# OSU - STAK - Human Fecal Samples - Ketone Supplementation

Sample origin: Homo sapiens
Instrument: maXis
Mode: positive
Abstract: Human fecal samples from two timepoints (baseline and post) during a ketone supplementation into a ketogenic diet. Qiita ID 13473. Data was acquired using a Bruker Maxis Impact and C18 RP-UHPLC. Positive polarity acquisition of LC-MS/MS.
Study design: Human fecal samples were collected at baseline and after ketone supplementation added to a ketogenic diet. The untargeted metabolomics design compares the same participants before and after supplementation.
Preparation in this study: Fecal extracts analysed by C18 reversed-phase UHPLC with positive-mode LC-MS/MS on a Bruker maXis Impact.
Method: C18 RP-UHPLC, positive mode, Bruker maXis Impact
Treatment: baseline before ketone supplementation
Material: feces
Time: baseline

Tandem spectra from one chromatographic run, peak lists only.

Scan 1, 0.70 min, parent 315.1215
149.059:100 105.034:26 86.098:15 150.064:10 201.121:7 138.053:5 84.083:5 123.043:5 141.100:5 110.072:4 112.077:4 197.129:4 204.045:4 138.092:4

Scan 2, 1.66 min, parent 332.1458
149.059:100 105.034:25 150.062:10 106.039:3 132.083:2 217.138:2 130.082:2

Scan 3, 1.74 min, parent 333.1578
149.059:100 105.034:32 150.063:13 188.068:3 172.112:3

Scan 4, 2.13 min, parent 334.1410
149.059:100 105.034:32 150.062:18 188.068:10 159.090:8 146.060:7 189.075:5 187.142:5 120.081:4 106.041:4 144.080:3 132.081:3 216.111:3 109.065:3

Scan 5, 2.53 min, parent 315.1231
149.059:100 105.035:50 129.102:13 86.099:13 195.091:11 150.061:11 173.126:9 159.115:7 84.083:6 110.074:6 299.103:6 144.081:5 120.080:5 70.070:4

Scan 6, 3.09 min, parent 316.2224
149.060:100 86.098:92 157.133:76 105.036:35 120.080:26 150.063:22 132.102:9 245.186:8 158.136:7 70.068:7 185.095:5 185.128:5 123.082:5 187.140:4

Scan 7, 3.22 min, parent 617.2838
617.281:100 540.004:73 599.268:40 475.995:29 477.986:24 558.017:24 600.277:17 393.971:13 455.990:13 215.140:12 182.082:11 258.143:11 413.980:10 415.971:10

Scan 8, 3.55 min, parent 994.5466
768.380:100 769.381:41 994.545:20 770.386:12 671.325:12 672.328:5 227.176:3 574.271:3 637.281:2 771.392:2 508.235:2 195.113:2 421.278:2 126.055:1

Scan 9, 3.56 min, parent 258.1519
164.095:100 134.084:75 120.071:12 155.089:12 141.092:11 123.082:7 126.068:6 180.098:6 148.088:6 215.130:6 201.114:6 105.071:6 149.094:6 129.074:5

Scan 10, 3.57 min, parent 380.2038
180.101:100 275.127:24 85.030:20 120.081:20 124.077:12 181.103:11 145.102:9 303.170:9 380.207:7 195.088:5 117.070:5 276.130:5 173.093:4 191.106:4

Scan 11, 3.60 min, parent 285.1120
225.089:100 207.079:77 131.048:60 210.068:20 179.083:19 208.083:16 182.073:15 226.091:13 107.050:10 178.075:10 181.064:9 119.050:8 227.096:7 267.105:6

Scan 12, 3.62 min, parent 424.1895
180.101:100 124.077:16 181.104:12 303.172:11 195.087:7 208.096:4 299.119:3 120.081:3 298.125:3 138.066:3 129.104:2 159.089:2 86.098:2 125.080:2

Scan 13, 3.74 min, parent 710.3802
247.143:100 219.149:41 360.226:35 120.081:32 457.238:23 233.164:18 457.736:12 361.229:11 397.173:11 248.144:11 217.131:9 86.099:9 526.213:9 180.101:9

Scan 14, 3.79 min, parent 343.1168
107.050:100 177.053:48 219.066:37 191.072:27 163.074:22 105.035:12 297.110:9 237.078:8 123.080:8 130.087:8 299.104:7 285.116:7 235.087:7 192.069:7

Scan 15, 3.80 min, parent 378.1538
255.099:100 297.110:43 223.075:27 120.082:10 195.084:10 256.105:10 316.130:9 315.125:9 180.104:8 107.047:8 298.118:7 137.064:7 343.202:7 219.063:6

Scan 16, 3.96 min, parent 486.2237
484.303:100 156.076:38 345.143:30 110.072:24 438.298:20 180.101:20 349.137:19 168.065:11 211.132:9 182.081:9 439.303:7 193.121:7 195.090:7 289.117:7

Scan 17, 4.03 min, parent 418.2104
294.135:100 295.142:27 130.065:11 180.098:9 123.080:9 146.060:8 206.122:8 181.100:7 235.124:7 150.096:6 193.085:6 416.316:6 188.070:6 99.049:6

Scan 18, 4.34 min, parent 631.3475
327.165:100 328.174:22 303.165:15 195.088:13 180.103:11 430.332:10 329.170:10 123.040:8 629.305:8 137.061:7 209.079:7 197.079:7 325.144:7 263.115:7

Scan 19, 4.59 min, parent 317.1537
149.060:100 105.034:27 229.133:10 150.063:8 97.067:6 257.128:6 123.082:5 101.062:5 205.122:5 258.131:5 113.059:4 137.097:4 165.089:4 166.087:4

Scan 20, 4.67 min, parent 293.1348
158.976:100 160.973:60 129.070:16 159.979:8 162.970:6 161.976:4 128.062:4 91.055:2 277.033:2 240.069:2 275.039:2 130.072:2 123.000:2 205.099:2

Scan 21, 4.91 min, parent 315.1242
149.060:100 105.035:23 150.061:12 139.074:8 123.086:8 113.059:6 121.064:6 139.007:5 109.065:5 125.059:5 145.101:4 151.074:4

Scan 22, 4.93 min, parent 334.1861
149.059:100 105.034:43 150.063:18 123.081:6 113.061:5 209.114:4 121.099:4 133.100:4 205.087:4 139.077:4 203.106:3 93.073:3 109.101:3

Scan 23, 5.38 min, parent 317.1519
180.102:100 149.059:51 240.054:35 204.033:23 222.044:23 124.077:21 105.034:15 258.063:11 138.092:11 206.048:10 121.089:10 210.042:8 181.101:7 241.060:5

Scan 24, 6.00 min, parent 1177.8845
357.278:100 358.281:28 375.289:20 785.594:14 786.597:8 376.292:5 339.267:5 359.285:4 767.583:3 787.601:2 393.299:2 768.587:1 340.271:1

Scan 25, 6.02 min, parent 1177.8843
357.278:100 358.282:26 375.289:18 785.593:11 786.596:6 339.268:5 376.292:5 359.284:3 767.583:2 393.299:2 787.600:2 340.270:1 768.587:1 373.274:1

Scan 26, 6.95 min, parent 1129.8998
359.294:100 360.297:26 341.283:12 323.273:3 361.300:3 195.138:3 342.287:3 263.200:3 249.184:3 149.132:3 223.169:3 209.152:2 169.122:2 163.148:2

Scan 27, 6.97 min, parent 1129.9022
359.294:100 360.298:26 341.283:13 323.272:4 361.300:4 195.137:4 342.287:3 245.225:3 169.121:3 149.132:3 249.184:2 223.168:2 177.163:2 209.156:2

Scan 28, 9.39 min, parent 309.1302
121.063:100 109.101:81 307.153:78 181.083:75 179.066:64 309.130:56 237.106:53 223.095:49 137.096:48 123.080:44 193.086:42 105.071:40 149.134:38 256.263:38

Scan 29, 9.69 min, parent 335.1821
335.179:100 333.167:91 333.204:77 109.066:70 139.108:68 277.139:68 137.097:54 275.121:49 179.102:45 107.085:44 123.081:43 278.149:43 111.080:42 95.087:41

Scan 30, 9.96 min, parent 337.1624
209.076:100 193.086:90 277.139:81 335.186:79 135.117:74 335.148:62 251.124:57 181.081:54 95.087:54 335.217:54 223.092:53 85.101:49 123.043:47 277.174:44
